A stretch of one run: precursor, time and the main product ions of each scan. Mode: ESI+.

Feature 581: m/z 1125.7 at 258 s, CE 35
strong (>30%): 1066.5 1067.6
medium (5-30%): 996.6 1039.6 1068.6 1106.7 1107.6
weak (<5%): 995.4 1097.6 1108.6

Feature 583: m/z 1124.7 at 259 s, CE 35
strong (>30%): 1065.5 1066.5
medium (5-30%): 994.6 995.5 1038.6 1067.6 1105.5 1106.5
weak (<5%): 863.3 1037.6

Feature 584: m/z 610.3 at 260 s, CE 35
strong (>30%): 397.2 448.2
medium (5-30%): 195.2 236.2 365.2 368.2 398.3 436.1 449.2 577.3

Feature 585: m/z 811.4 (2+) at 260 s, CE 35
strong (>30%): 679.7 680.5 736.5
medium (5-30%): 666.1 722.6 737.4 788.1 1164.4 1165.5 1221.5

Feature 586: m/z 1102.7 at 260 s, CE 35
strong (>30%): 665.3 666.2 1044.3 1084.5
medium (5-30%): 485.2 486.2 608.4 647.4 648.3 893.3

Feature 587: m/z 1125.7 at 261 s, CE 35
strong (>30%): 1067.6
medium (5-30%): 996.5 1039.6 1066.8 1068.7 1107.5
weak (<5%): 865.6 995.6 1063.5 1097.6

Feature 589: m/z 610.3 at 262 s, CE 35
strong (>30%): 397.2 448.2 449.2
medium (5-30%): 195.1 365.1 368.2 398.3 436.1 577.2 578.2

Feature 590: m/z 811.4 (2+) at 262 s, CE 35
strong (>30%): 680.1 736.6
medium (5-30%): 666.1 680.9 723.1 737.3 788.1 1164.5 1165.4 1222.5

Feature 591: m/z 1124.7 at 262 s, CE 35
strong (>30%): 1065.5 1066.5
medium (5-30%): 994.5 995.6 1038.6 1067.6 1105.6 1106.6
weak (<5%): 863.5 1037.5

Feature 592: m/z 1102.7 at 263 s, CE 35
strong (>30%): 648.3 665.2 666.2 1044.4 1084.6
medium (5-30%): 486.3 504.1 607.2 647.2 892.7

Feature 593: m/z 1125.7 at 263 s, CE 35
strong (>30%): 1066.7 1067.6
medium (5-30%): 996.6 1039.6 1068.6 1106.8 1107.6
weak (<5%): 865.6 995.4 1065.8

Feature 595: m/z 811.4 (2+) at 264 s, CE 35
strong (>30%): 680.4 736.7
medium (5-30%): 666.1 679.7 722.7 737.5 788.3 1164.7 1165.5 1222.4

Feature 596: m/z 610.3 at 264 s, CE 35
strong (>30%): 397.2 448.2
medium (5-30%): 195.1 365.2 368.2 398.3 436.1 449.2 577.2 578.2

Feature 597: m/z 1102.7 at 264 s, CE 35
strong (>30%): 665.2 666.3
medium (5-30%): 485.4 486.3 607.3 608.4 647.2 648.3 1044.3 1084.6

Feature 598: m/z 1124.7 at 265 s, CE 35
strong (>30%): 1066.6
medium (5-30%): 995.5 1038.5 1065.5 1067.7 1105.9 1106.6
weak (<5%): 864.5 994.6 1107.7

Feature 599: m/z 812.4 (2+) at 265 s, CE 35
strong (>30%): 667.1 680.2 681.0 737.1 737.8
medium (5-30%): 723.8 789.3 794.4 1166.6 1223.5

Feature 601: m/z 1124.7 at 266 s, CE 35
strong (>30%): 1065.6 1066.6
medium (5-30%): 995.5 1038.5 1067.5 1105.6 1106.6
weak (<5%): 994.4 1037.6 1096.6

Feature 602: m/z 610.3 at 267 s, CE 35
strong (>30%): 397.2 448.2
medium (5-30%): 195.1 236.2 365.3 398.3 436.1 449.2 577.2 578.2

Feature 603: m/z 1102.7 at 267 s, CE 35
strong (>30%): 648.4 665.3 666.3 1044.4 1084.5
medium (5-30%): 339.2 485.2 486.2 608.4 647.3

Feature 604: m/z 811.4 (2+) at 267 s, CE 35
strong (>30%): 679.8 680.5 736.6
medium (5-30%): 666.1 722.6 737.4 788.6 1164.4 1165.6 1222.5

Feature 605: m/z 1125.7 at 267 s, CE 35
strong (>30%): 1066.6 1067.6 1107.6
medium (5-30%): 996.6 1039.5 1068.6 1106.5
weak (<5%): 995.6 1065.5 1097.7

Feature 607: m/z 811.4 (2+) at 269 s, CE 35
strong (>30%): 680.4 736.7 737.5
medium (5-30%): 666.2 722.8 728.0 788.2 1066.4 1165.4 1222.4

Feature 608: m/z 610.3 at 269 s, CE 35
strong (>30%): 397.2 448.1
medium (5-30%): 195.1 236.2 365.2 368.3 398.3 436.1 449.2 577.2

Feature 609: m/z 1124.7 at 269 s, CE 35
strong (>30%): 1065.6 1066.6
medium (5-30%): 995.6 1038.6 1067.6 1105.6 1106.5
weak (<5%): 864.5 994.7 1096.6

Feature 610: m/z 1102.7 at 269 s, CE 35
strong (>30%): 665.2 666.3 1084.5
medium (5-30%): 486.2 607.3 608.2 647.5 648.4 892.6 1044.5

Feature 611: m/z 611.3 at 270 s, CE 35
strong (>30%): 397.2 398.2 448.2 449.2
medium (5-30%): 195.1 366.2 399.3 437.2 450.2 578.3

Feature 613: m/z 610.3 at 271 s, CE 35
strong (>30%): 397.2 448.1
medium (5-30%): 195.1 365.2 368.1 398.3 436.1 449.2 577.2 578.2

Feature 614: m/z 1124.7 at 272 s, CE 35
strong (>30%): 1066.6 1106.6
medium (5-30%): 995.5 1038.5 1065.7 1067.5
weak (<5%): 864.4 1096.5 1105.5 1107.6

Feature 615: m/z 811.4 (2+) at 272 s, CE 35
strong (>30%): 680.1 736.6
medium (5-30%): 666.1 681.0 722.6 737.5 788.5 793.4 1164.4 1165.4

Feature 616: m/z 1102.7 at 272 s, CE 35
strong (>30%): 665.3 666.4 1044.2
medium (5-30%): 485.0 486.5 607.3 647.3 648.2 892.3 1084.6

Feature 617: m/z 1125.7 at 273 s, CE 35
strong (>30%): 1066.7 1067.6
medium (5-30%): 995.6 996.5 1039.6 1068.6 1106.8 1107.6
weak (<5%): 865.4 1065.6

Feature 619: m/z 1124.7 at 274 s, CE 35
strong (>30%): 1065.5 1066.5
medium (5-30%): 994.5 995.5 1038.5 1067.5 1105.6 1106.5
weak (<5%): 1037.6 1096.5

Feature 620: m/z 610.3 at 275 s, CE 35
strong (>30%): 397.3 448.1
medium (5-30%): 195.2 236.2 365.2 368.2 398.2 436.1 449.2 577.2

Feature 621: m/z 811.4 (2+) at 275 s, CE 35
strong (>30%): 679.7 680.5 736.5
medium (5-30%): 665.8 666.5 722.7 737.4 788.0 1164.4 1165.4

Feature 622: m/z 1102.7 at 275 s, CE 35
strong (>30%): 665.2 666.3 1084.4
medium (5-30%): 485.4 486.2 647.7 648.5 892.0 893.1 1044.3

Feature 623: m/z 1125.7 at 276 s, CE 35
strong (>30%): 1067.5
medium (5-30%): 996.5 1039.5 1066.7 1068.5 1106.9 1107.6
weak (<5%): 865.5 995.5 1097.5

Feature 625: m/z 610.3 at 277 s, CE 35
strong (>30%): 397.2 448.2
medium (5-30%): 195.1 236.2 365.2 368.1 398.2 436.2 449.2 577.2

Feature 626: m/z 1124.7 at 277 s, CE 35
strong (>30%): 1065.5 1066.6
medium (5-30%): 995.6 1038.5 1067.6 1105.5 1106.5
weak (<5%): 864.5 994.6 1096.6

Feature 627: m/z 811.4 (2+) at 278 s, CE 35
strong (>30%): 680.0 736.5
medium (5-30%): 665.8 666.5 680.8 723.0 737.5 788.0 1164.5 1165.5

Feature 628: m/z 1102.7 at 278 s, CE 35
strong (>30%): 648.3 665.4 666.3 1044.5
medium (5-30%): 339.1 485.3 486.3 608.3 647.2 1084.6

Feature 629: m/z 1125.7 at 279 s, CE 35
strong (>30%): 1067.5
medium (5-30%): 996.5 1039.6 1066.7 1068.7 1107.5
weak (<5%): 865.4 950.7 1097.6 1106.7

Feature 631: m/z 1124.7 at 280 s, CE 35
strong (>30%): 1065.7 1066.6
medium (5-30%): 995.6 1038.6 1067.6 1105.7 1106.6
weak (<5%): 864.4 994.5 1096.5

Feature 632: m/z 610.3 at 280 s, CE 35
strong (>30%): 397.2 448.2
medium (5-30%): 195.2 365.3 368.3 398.2 436.1 449.2 577.2 578.2

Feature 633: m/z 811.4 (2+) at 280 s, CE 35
strong (>30%): 680.0 736.6
medium (5-30%): 666.1 680.9 722.6 737.4 788.5 1164.4 1165.5 1221.5

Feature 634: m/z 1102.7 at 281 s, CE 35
strong (>30%): 665.2 666.2 1044.4 1084.5
medium (5-30%): 339.2 485.3 486.3 608.4 647.3 648.2

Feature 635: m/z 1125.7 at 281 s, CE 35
strong (>30%): 1067.5
medium (5-30%): 996.6 1039.5 1066.7 1068.5 1107.6
weak (<5%): 995.5 1063.7 1065.8 1106.9

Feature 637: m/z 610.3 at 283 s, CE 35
strong (>30%): 397.2 398.2 448.2 449.3
medium (5-30%): 195.1 236.2 365.2 436.1 577.1 578.2

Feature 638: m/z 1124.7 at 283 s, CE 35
strong (>30%): 1065.5 1066.6
medium (5-30%): 995.5 1038.6 1067.6 1105.6 1106.6
weak (<5%): 994.4 1037.6 1096.5

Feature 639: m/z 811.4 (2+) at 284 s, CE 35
strong (>30%): 680.0 736.5
medium (5-30%): 666.0 680.9 723.0 737.4 788.0 1065.4 1164.5 1165.4

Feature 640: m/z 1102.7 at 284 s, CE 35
strong (>30%): 665.3 666.3 1084.5
medium (5-30%): 485.4 486.3 487.2 607.3 647.2 648.3 1044.4

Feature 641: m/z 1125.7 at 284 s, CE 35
strong (>30%): 1067.5
medium (5-30%): 996.4 1066.7 1068.5 1107.6
weak (<5%): 865.5 1038.9 1039.7 1063.7 1097.6

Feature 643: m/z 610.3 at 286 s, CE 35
strong (>30%): 397.3 448.2
medium (5-30%): 195.1 236.2 365.3 368.2 398.3 436.2 449.2 577.2

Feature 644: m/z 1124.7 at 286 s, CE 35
strong (>30%): 1065.7 1066.6
medium (5-30%): 995.6 1038.6 1067.6 1105.7 1106.6
weak (<5%): 864.5 994.6 1096.5

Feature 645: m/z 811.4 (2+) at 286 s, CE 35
strong (>30%): 680.1 736.2 737.0
medium (5-30%): 666.0 680.9 723.0 788.1 1164.4 1165.5 1221.5

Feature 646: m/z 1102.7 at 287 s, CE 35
strong (>30%): 665.3 666.3 1084.6
medium (5-30%): 485.3 486.3 607.3 608.4 647.2 648.4 1044.3

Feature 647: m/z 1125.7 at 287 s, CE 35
strong (>30%): 1066.7 1067.6
medium (5-30%): 996.5 1039.5 1068.6 1106.8 1107.6
weak (<5%): 865.5 1065.6 1097.5

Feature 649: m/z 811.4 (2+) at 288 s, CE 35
strong (>30%): 680.2 736.8
medium (5-30%): 666.3 680.8 722.7 727.7 788.4 1066.5 1165.5 1222.4

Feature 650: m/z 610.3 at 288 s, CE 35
strong (>30%): 397.2 448.2
medium (5-30%): 195.1 365.2 368.2 398.3 436.1 449.3 577.2 578.2

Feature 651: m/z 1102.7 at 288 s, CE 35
strong (>30%): 665.2 666.3 1044.3 1084.5
medium (5-30%): 485.4 486.2 608.4 647.3 648.3 892.4

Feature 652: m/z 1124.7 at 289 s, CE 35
strong (>30%): 1065.6 1066.6
medium (5-30%): 994.5 995.6 1038.6 1067.5 1105.6 1106.6
weak (<5%): 864.4 1096.6

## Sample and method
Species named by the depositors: Spinacia oleracea
Acquired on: LTQ-FT (Thermo Fisher Scientific)
Run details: treatment: no film; cultivar: Nihon; organism: Spinacia oleracea
